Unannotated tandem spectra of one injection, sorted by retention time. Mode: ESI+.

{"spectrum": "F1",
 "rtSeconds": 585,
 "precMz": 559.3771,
 "ms2": [[217.081,29],[352.793,23],[363.934,27],[422.893,46],[442.268,20],[525.335,22],[556.349,21],[556.508,22],[556.859,28],[559.377,100]]}

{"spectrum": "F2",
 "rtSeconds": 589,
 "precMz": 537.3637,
 "ms2": [[154.961,55],[226.953,57],[265.133,40],[296.318,43],[469.323,51],[515.309,38],[534.432,40],[535.405,100],[535.850,42],[537.369,51]]}

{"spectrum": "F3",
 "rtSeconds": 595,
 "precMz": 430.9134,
 "ms2": [[171.114,15],[178.988,16],[182.953,16],[206.889,16],[226.953,100],[227.955,13],[294.191,13],[294.943,17],[309.277,15],[429.372,22]]}

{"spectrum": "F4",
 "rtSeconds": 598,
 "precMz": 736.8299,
 "ms2": [[158.965,32],[226.955,100],[498.887,34],[567.894,31],[702.944,33],[703.942,38],[716.768,36],[720.145,31],[733.514,50],[734.487,32]]}

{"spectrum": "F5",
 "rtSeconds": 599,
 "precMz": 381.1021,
 "ms2": [[147.942,31],[158.969,26],[226.961,28],[243.945,28],[363.205,22],[373.711,30],[379.152,28],[379.202,26],[379.287,26],[381.100,100]]}

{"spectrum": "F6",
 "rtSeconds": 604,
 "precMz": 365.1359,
 "ms2": [[95.025,18],[145.109,18],[158.961,15],[195.007,15],[226.952,18],[227.958,14],[301.874,22],[331.251,15],[363.304,13],[365.138,100]]}

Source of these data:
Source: Homo sapiens
Instrument: maXis
Study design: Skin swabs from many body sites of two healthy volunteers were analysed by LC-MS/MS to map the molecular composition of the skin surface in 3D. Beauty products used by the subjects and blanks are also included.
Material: skin swab
Extract: ethanol-water (1:1)
Method: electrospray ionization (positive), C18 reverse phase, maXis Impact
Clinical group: healthy
Project: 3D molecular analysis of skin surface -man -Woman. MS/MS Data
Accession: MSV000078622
